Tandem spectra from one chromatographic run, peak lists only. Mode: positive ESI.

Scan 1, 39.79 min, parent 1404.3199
787.587	19
1081.734	27
1102.665	19
1156.383	20
1172.856	17
1199.315	19
1201.636	18
1203.000	17
1213.703	25
1216.998	19
1247.559	24
1283.209	29
1292.307	18
1311.496	30
1314.288	71
1322.711	36
1325.683	19
1336.330	20
1337.065	18
1344.014	30
1350.045	18
1358.676	100
1359.510	16
1363.890	32
1366.052	58
1367.433	35
1368.499	23
1372.710	73
1374.896	16
1379.906	52
1381.313	19
1384.172	61
1385.152	29
1386.073	18
1387.602	66
1390.612	23

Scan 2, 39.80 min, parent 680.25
412.853	6
484.817	9
485.768	6
542.727	34
543.848	15
544.808	10
547.429	7
552.841	12
562.871	10
564.996	10
587.343	6
593.599	6
594.587	6
610.838	54
611.762	21
612.789	13
619.308	6
620.769	15
621.573	14
622.543	10
623.424	12
632.978	13
633.834	9
635.144	10
636.672	6
643.657	8
646.762	12
652.893	8
659.966	8
660.807	10
661.544	47
662.546	45
663.431	100
669.838	8
671.559	9
678.617	7

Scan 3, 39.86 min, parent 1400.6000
555.798	12
633.271	15
641.305	15
862.406	13
977.134	11
1157.374	11
1194.552	20
1228.876	14
1234.179	21
1240.289	13
1245.092	19
1247.926	19
1267.910	23
1280.951	26
1295.744	11
1305.858	19
1307.401	17
1308.527	17
1334.265	11
1336.596	11
1340.767	11
1347.805	16
1351.207	18
1352.303	45
1354.113	19
1362.525	41
1364.249	100
1365.327	34
1366.516	25
1368.792	12
1371.019	97
1376.022	24
1376.727	30
1378.957	16
1380.803	19
1381.809	17

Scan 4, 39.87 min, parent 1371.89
696.099	5
997.494	5
1017.142	5
1032.116	7
1082.276	5
1234.978	6
1267.724	6
1271.657	100
1281.518	10
1289.361	4
1297.155	18
1302.279	7
1304.046	5
1307.485	10
1310.072	5
1311.426	6
1312.502	5
1321.610	8
1323.591	6
1325.383	17
1326.275	19
1328.893	5
1329.508	5
1331.701	17
1334.608	8
1335.578	5
1337.394	9
1340.629	10
1348.188	5
1350.450	8
1351.565	10
1352.474	5
1353.447	16
1354.306	11
1363.459	17

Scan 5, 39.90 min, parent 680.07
421.849	11
474.730	11
484.986	20
492.716	9
542.759	53
543.819	12
544.765	15
547.345	10
551.320	12
552.796	17
562.594	12
564.818	21
591.525	10
595.718	11
607.404	15
610.786	58
611.911	32
612.741	11
618.491	12
619.440	17
620.748	18
621.505	11
622.472	14
623.290	10
632.738	28
633.650	20
635.994	10
637.022	12
640.245	12
643.065	9
643.983	9
648.667	14
661.302	100
662.465	57
663.477	60
671.553	12

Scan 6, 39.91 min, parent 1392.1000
1120.930	16
1125.433	20
1148.780	14
1166.127	17
1192.345	22
1199.937	18
1205.657	16
1222.211	39
1228.863	17
1280.122	71
1286.996	15
1313.423	22
1315.181	27
1320.407	28
1321.440	18
1322.514	24
1324.681	19
1325.819	46
1330.380	50
1334.234	18
1337.770	15
1340.616	21
1343.617	16
1348.495	25
1357.854	26
1359.850	39
1361.180	19
1362.002	23
1363.014	17
1364.353	26
1367.620	100
1369.261	39
1370.443	83
1371.751	31
1373.933	25
1375.017	45

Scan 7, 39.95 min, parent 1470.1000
653.556	7
803.187	8
818.385	7
879.527	6
944.444	11
1111.754	11
1143.004	6
1145.775	8
1192.224	10
1220.021	5
1304.377	9
1306.355	12
1322.601	6
1332.437	6
1334.979	11
1356.531	6
1366.346	29
1371.156	6
1377.076	47
1377.788	11
1390.247	49
1393.624	37
1395.475	5
1413.417	5
1417.543	5
1422.694	19
1425.191	46
1434.676	100
1436.322	32
1441.775	24
1444.679	22
1445.743	46
1450.574	11
1452.033	17
1452.773	7
1468.220	5

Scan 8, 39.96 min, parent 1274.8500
1004.675	17
1137.209	20
1142.724	18
1144.387	25
1157.977	16
1166.848	17
1169.606	24
1189.110	20
1190.795	40
1194.710	47
1197.789	21
1200.908	17
1211.362	30
1215.367	26
1221.112	28
1226.377	24
1227.283	15
1228.414	34
1229.203	16
1234.360	19
1237.027	42
1242.092	37
1243.432	19
1244.278	32
1246.750	29
1247.459	36
1248.584	100
1250.557	15
1252.531	24
1253.944	26
1255.146	45
1255.983	52
1256.856	32
1257.511	24
1258.219	16
1261.471	33

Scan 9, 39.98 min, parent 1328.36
829.414	20
894.880	21
1134.031	23
1195.917	28
1199.035	19
1223.071	19
1239.107	40
1247.583	24
1249.438	18
1253.163	31
1254.629	27
1259.578	33
1262.608	17
1263.994	24
1265.665	25
1267.167	19
1268.802	30
1274.952	36
1280.142	21
1283.371	45
1284.931	54
1286.113	24
1288.430	18
1290.226	37
1292.711	24
1295.010	100
1296.254	78
1297.551	17
1300.471	26
1301.376	29
1304.733	63
1305.990	22
1308.870	43
1309.833	23
1310.623	45
1311.674	22

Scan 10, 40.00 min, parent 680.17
442.661	16
484.865	16
485.840	11
510.312	14
542.756	90
543.739	30
544.794	41
547.452	14
552.896	21
562.966	25
564.238	27
564.986	13
568.410	11
593.694	10
605.528	15
610.712	100
611.739	50
612.717	34
617.395	15
619.027	22
620.230	20
621.373	19
622.552	32
623.395	22
624.355	22
625.110	15
632.819	38
633.770	13
635.239	18
642.043	16
643.979	26
660.809	41
661.551	70
662.434	55
663.278	93
678.550	16

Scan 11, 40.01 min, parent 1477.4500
941.116	18
1030.705	22
1036.767	17
1173.548	22
1223.449	16
1245.057	26
1295.155	18
1296.652	29
1297.995	29
1317.751	16
1319.188	19
1328.037	33
1364.469	18
1387.508	29
1401.062	28
1402.801	15
1405.894	33
1417.067	47
1417.789	21
1420.019	41
1422.540	17
1423.683	24
1429.065	16
1436.964	72
1437.902	31
1438.830	100
1440.112	26
1441.476	57
1442.470	29
1446.580	22
1450.594	62
1452.906	37
1456.805	28
1457.759	22
1459.758	30
1460.382	21

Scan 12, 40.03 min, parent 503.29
175.106	12
177.056	100
219.085	8
221.057	54
223.152	6
239.118	7
265.115	51
267.143	6
280.990	24
282.105	4
283.128	16
309.161	35
311.198	7
327.282	19
353.207	29
371.326	23
397.207	39
415.302	72
441.335	12
459.328	91
485.187	23

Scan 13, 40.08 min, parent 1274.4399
617.841	27
791.625	24
881.563	22
883.649	21
960.465	25
1002.526	30
1031.798	28
1077.328	23
1137.014	44
1145.339	37
1147.308	31
1181.460	20
1188.027	33
1188.849	25
1194.500	22
1199.171	27
1200.872	85
1211.197	54
1213.814	43
1217.049	29
1224.820	29
1227.078	45
1228.141	46
1231.185	21
1236.933	40
1237.622	39
1239.253	21
1240.016	22
1242.811	40
1243.792	58
1246.345	82
1253.457	65
1254.273	45
1255.283	100
1256.414	62
1260.653	24

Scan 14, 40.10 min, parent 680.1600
462.387	9
493.169	9
542.732	59
543.846	38
544.834	36
552.739	25
560.844	11
562.734	12
563.860	9
564.737	13
603.471	8
604.925	14
606.745	12
610.812	89
611.808	32
612.792	34
617.910	9
618.623	18
619.527	14
620.740	34
621.722	35
623.144	32
624.204	9
632.701	34
633.656	30
641.951	11
642.831	8
643.990	27
645.073	13
648.591	12
656.513	9
660.341	31
661.413	100
662.526	58
663.435	70
670.081	8

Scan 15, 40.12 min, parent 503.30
175.107	10
177.090	100
219.012	9
221.124	62
239.062	7
265.101	37
267.237	6
281.104	28
282.163	5
283.118	12
309.160	41
311.299	5
327.172	13
342.019	4
353.202	20
371.224	27
397.162	21
415.236	77
441.159	8
459.324	70
460.340	4
484.576	7
485.192	19

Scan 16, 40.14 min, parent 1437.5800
717.922	34
1046.558	21
1086.697	22
1091.397	26
1159.288	20
1228.619	18
1262.290	23
1281.777	40
1302.412	19
1306.619	25
1353.125	19
1356.135	19
1358.400	25
1366.734	31
1367.885	78
1372.175	18
1374.632	20
1383.888	35
1386.615	26
1389.737	29
1391.901	51
1392.784	23
1399.916	27
1402.263	32
1403.334	100
1404.537	41
1405.759	54
1406.589	25
1408.019	72
1409.342	28
1412.509	21
1414.133	41
1417.091	20
1417.981	30
1420.487	67
1421.596	41

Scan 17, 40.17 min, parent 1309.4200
894.022	26
947.535	32
1041.997	33
1077.090	34
1118.400	30
1202.386	26
1208.957	71
1226.342	28
1230.753	33
1239.634	46
1240.771	34
1246.554	32
1247.518	33
1248.540	36
1253.770	81
1254.609	30
1258.785	67
1261.290	27
1263.634	34
1269.034	83
1271.552	69
1273.018	61
1274.058	36
1275.110	28
1276.166	51
1277.362	37
1278.486	36
1282.742	56
1285.451	35
1286.333	79
1289.688	62
1290.757	62
1291.749	100
1292.522	39
1293.737	47
1301.849	43

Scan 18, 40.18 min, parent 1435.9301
589.870	8
700.547	5
990.032	8
1062.157	8
1143.431	6
1152.884	6
1196.006	7
1223.122	8
1238.328	8
1268.065	9
1282.796	9
1301.347	8
1321.046	5
1360.652	8
1366.843	6
1373.517	16
1375.032	12
1379.479	6
1383.937	19
1387.949	9
1390.199	7
1390.975	12
1394.634	8
1396.997	7
1398.615	100
1400.723	16
1402.824	9
1405.449	21
1407.639	13
1409.232	8
1410.977	18
1415.338	9
1416.387	10
1417.370	6
1418.330	15
1421.203	6

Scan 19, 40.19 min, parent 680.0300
449.278	10
475.676	8
484.586	12
542.729	80
543.856	35
544.773	31
549.352	9
562.860	9
563.763	10
564.625	14
565.233	11
567.193	21
605.523	16
610.771	58
611.742	41
612.738	24
613.994	9
619.029	25
619.654	11
620.731	24
621.481	12
622.644	22
623.385	21
624.553	10
632.720	17
633.914	43
635.200	25
642.978	14
643.717	11
645.200	9
647.437	9
651.798	9
660.322	17
661.452	100
662.503	24
663.308	25

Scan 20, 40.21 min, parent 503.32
161.099	4
175.076	13
177.074	100
219.004	8
221.126	62
223.125	8
239.139	11
265.124	54
267.220	9
281.070	26
282.205	5
283.196	14
298.870	5
309.197	47
311.314	4
327.227	23
353.187	32
371.219	32
397.204	27
415.317	74
441.134	9
459.295	80
485.301	23

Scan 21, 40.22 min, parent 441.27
315.134	32
316.236	6
369.203	11
371.249	17
372.345	5
383.113	5
384.165	9
385.313	5
398.190	42
399.184	7
405.006	4
412.190	100
413.252	20
423.166	5

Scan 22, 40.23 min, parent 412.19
219.074	8
340.151	5
369.183	100
370.263	19
383.152	47
384.274	5
385.219	32
386.341	6

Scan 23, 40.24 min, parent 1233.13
625.807	23
836.174	23
841.839	38
905.749	35
952.361	30
953.307	39
954.430	28
1079.868	23
1085.199	37
1102.670	25
1128.997	32
1136.700	25
1151.396	33
1157.279	25
1158.374	26
1159.499	39
1161.739	25
1163.557	24
1164.469	32
1167.740	25
1168.685	39
1172.904	25
1174.015	32
1174.827	47
1187.752	28
1188.562	31
1189.851	29
1194.722	29
1199.991	72
1204.781	73
1205.704	23
1210.193	42
1213.791	37
1214.797	100
1215.855	69
1221.807	29

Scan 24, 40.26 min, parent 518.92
281.111	100
298.791	12
502.998	53

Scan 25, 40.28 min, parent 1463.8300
616.625	28
858.377	15
925.692	13
1053.727	14
1094.344	15
1172.896	28
1188.524	17
1237.460	20
1269.164	13
1274.478	21
1306.246	23
1307.058	24
1318.536	13
1326.455	38
1343.976	22
1347.627	16
1354.928	21
1359.712	21
1370.610	43
1372.405	53
1376.504	15
1378.301	41
1382.643	19
1391.830	14
1392.512	19
1395.104	22
1403.105	29
1409.432	13
1426.194	58
1427.853	48
1431.047	40
1435.659	37
1438.907	16
1443.901	100
1446.770	23
1447.894	34

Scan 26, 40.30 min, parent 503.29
175.074	13
177.049	100
219.094	8
221.032	67
223.066	10
239.073	6
265.190	45
267.207	9
281.072	32
282.252	4
283.219	16
309.075	57
311.169	6
327.160	21
353.181	40
371.314	25
397.273	29
415.257	71
441.313	9
459.356	85
485.178	28

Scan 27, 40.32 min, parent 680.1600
408.240	9
484.747	15
485.680	9
497.516	9
542.785	100
543.693	24
544.753	30
552.705	25
562.390	14
563.552	10
567.426	9
578.464	11
587.148	10
594.717	9
606.356	10
610.782	53
611.797	34
612.889	24
618.458	17
619.497	12
620.904	20
622.083	10
623.087	41
624.204	21
632.785	22
633.769	32
647.327	15
648.372	11
649.670	8
655.921	16
656.874	13
660.742	15
661.451	89
662.387	56
663.293	54
664.042	11

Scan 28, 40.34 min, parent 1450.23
668.286	14
677.412	22
687.253	18
692.688	16
1044.282	31
1118.905	26
1167.298	18
1223.371	21
1230.311	14
1244.450	17
1304.403	13
1335.009	30
1348.735	18
1352.245	23
1367.199	24
1373.960	39
1375.252	15
1376.616	16
1382.309	26
1383.654	17
1387.461	14
1394.540	35
1399.964	41
1400.723	22
1407.398	45
1412.172	27
1413.534	36
1414.703	26
1416.269	81
1417.220	100
1427.551	69
1429.918	21
1431.097	30
1432.250	31
1435.578	29
1448.038	20

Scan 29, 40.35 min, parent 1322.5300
766.011	7
865.949	5
878.023	21
879.211	6
978.026	26
978.986	9
990.083	32
991.045	9
1070.141	4
1078.024	25
1079.269	9
1089.978	54
1091.009	13
1125.128	4
1142.334	7
1166.112	8
1169.888	14
1189.904	100
1190.911	22
1192.279	6
1229.126	4
1239.249	10
1247.714	6
1276.217	5
1283.387	5
1285.148	5
1296.135	20
1298.326	6
1300.144	5
1301.109	5
1302.432	12
1304.116	11
1305.121	5
1305.774	4
1306.433	4

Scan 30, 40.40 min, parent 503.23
175.001	15
177.046	100
219.066	6
221.068	64
223.232	10
239.231	7
265.185	50
267.190	12
281.055	44
282.132	7
283.247	23
298.750	7
309.085	56
327.242	13
353.188	31
371.301	28
397.277	28
415.312	81
441.252	12
459.285	95
485.272	27

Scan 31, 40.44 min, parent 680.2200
474.959	10
485.144	14
486.532	9
542.737	66
543.851	23
544.867	21
552.984	9
554.042	10
554.975	12
560.986	12
561.767	14
562.634	13
564.724	23
566.761	7
567.530	8
580.899	8
594.731	16
609.858	8
610.796	56
611.725	20
612.857	34
619.626	8
620.634	28
621.494	16
622.746	17
623.430	21
632.687	13
633.750	24
634.958	9
636.664	19
640.164	11
650.167	11
660.818	43
661.616	45
662.401	57
663.443	100

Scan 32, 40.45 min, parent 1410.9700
572.947	16
1081.649	20
1136.636	39
1148.306	20
1220.845	18
1249.651	28
1251.865	21
1257.794	18
1289.641	20
1296.583	21
1304.501	16
1306.681	22
1316.352	26
1318.870	25
1331.496	20
1335.708	28
1341.758	19
1342.462	63
1349.547	16
1352.880	21
1359.925	15
1363.890	28
1365.044	24
1366.952	19
1371.814	28
1374.968	71
1376.354	31
1378.887	30
1380.816	22
1386.758	100
1389.537	23
1390.874	33
1391.677	35
1392.664	42
1393.605	22
1394.692	21

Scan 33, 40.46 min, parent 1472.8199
677.343	14
1005.759	9
1053.236	14
1147.870	12
1178.638	72
1179.580	10
1276.440	21
1309.708	10
1332.389	19
1335.924	9
1337.016	9
1352.312	10
1378.844	11
1380.088	13
1381.652	27
1386.877	12
1391.054	9
1392.912	11
1397.684	15
1402.486	20
1409.033	9
1410.346	11
1412.111	12
1414.629	11
1417.521	38
1419.560	22
1424.054	9
1425.704	11
1432.319	100
1435.201	15
1440.250	45
1441.525	44
1444.967	33
1446.387	13
1447.503	18
1453.287	15

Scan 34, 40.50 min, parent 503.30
175.017	16
177.071	100
219.064	9
221.132	69
223.164	9
239.117	11
265.090	55
267.197	7
281.055	90
282.150	10
283.237	21
298.873	9
309.165	44
311.306	7
327.279	17
341.010	8
353.200	31
371.212	24
397.140	38
415.222	86
416.142	4
441.141	8
459.274	87
484.579	11
485.355	23

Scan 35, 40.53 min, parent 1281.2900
753.500	24
887.141	24
915.197	27
1002.280	26
1076.624	25
1091.733	32
1115.165	24
1124.293	42
1144.790	85
1147.778	30
1180.448	33
1193.572	35
1201.012	28
1202.056	34
1212.315	28
1213.312	58
1220.010	23
1222.063	47
1223.879	25
1227.802	60
1229.945	49
1231.260	28
1234.120	25
1238.374	32
1239.392	25
1244.718	33
1246.194	67
1248.059	96
1250.090	43
1250.950	29
1256.797	52
1258.754	31
1261.376	100
1262.420	54
1263.633	97
1270.509	45

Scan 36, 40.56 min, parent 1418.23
881.680	20
1190.638	20
1224.043	23
1243.976	23
1250.844	19
1279.225	36
1294.549	28
1331.857	24
1342.060	21
1342.942	18
1344.385	31
1354.764	27
1357.647	25
1358.723	23
1359.550	22
1360.431	20
1362.663	36
1366.156	27
1368.924	19
1372.260	37
1380.980	59
1381.768	37
1382.700	21
1384.327	44
1385.642	46
1387.404	28
1388.165	41
1389.182	23
1391.107	29
1393.135	29
1393.866	42
1396.939	100
1398.177	35
1399.140	43
1399.948	22
1402.735	19

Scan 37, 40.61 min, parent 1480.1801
504.410	8
632.370	7
1021.027	9
1077.605	7
1090.445	9
1281.926	12
1286.760	7
1310.487	9
1315.710	8
1336.316	9
1344.939	11
1385.208	12
1392.514	23
1400.699	8
1404.681	10
1409.982	18
1410.867	25
1414.384	22
1422.851	13
1423.799	10
1433.892	9
1437.798	65
1440.142	16
1443.066	19
1444.022	8
1446.107	100
1449.280	30
1452.410	11
1453.420	11
1457.427	29
1458.473	11
1459.531	19
1460.527	11
1461.397	10
1462.799	9
1466.146	8

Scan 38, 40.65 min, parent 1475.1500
899.897	24
983.710	19
1254.462	22
1261.582	17
1269.095	35
1308.192	21
1363.183	26
1380.085	31
1382.514	18
1384.752	14
1386.949	51
1402.816	38
1407.274	100
1409.846	17
1413.021	19
1414.365	15
1420.258	28
1423.831	28
1426.746	25
1429.590	23
1430.334	31
1432.724	15
1433.516	42
1439.536	16
1440.720	42
1441.860	64
1444.105	38
1445.761	53
1447.739	83
1449.682	18
1451.877	14
1453.694	40
1455.507	22
1456.729	48
1463.859	19
1464.628	37

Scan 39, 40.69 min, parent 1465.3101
1157.158	4
1269.413	4
1334.243	5
1364.882	4
1375.386	4
1385.996	6
1392.708	4
1401.489	7
1410.844	5
1417.027	8
1419.754	5
1430.330	6
1432.189	28
1434.141	5
1436.733	28
1439.932	100
1444.046	6

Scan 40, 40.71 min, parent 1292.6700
883.229	49
939.852	44
1012.217	82
1013.232	43
1021.582	43
1035.818	53
1091.323	73
1114.206	36
1161.554	100
1162.680	48
1182.864	58
1196.962	36
1197.887	44
1210.204	76
1219.717	51
1223.469	66
1235.705	46
1236.729	58
1237.500	37
1238.384	41
1239.245	46
1241.783	86
1244.280	91
1245.243	59
1246.135	53
1248.475	61
1255.823	65
1257.199	60
1259.306	49
1260.563	59
1261.482	88
1268.380	53
1269.387	51
1272.636	61
1273.608	73
1274.759	46

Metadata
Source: Prochlorococcus marinus
Mass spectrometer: LTQ XL
Study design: Total lipid extract of a Prochlorococcus marinus MIT 9215 culture profiled for intact polar lipids in positive ion mode. Single run, no comparison groups.
Preparation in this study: Total lipid extract of culture; LTQ XL mass spectrometry, positive ion mode.
Sample: material: culture cells; strain: MIT 9215; method: LTQ XL, positive mode; extract: total lipid extract
Dataset: Prochlorococcus marinus str. MIT 9215 TLE positive mode
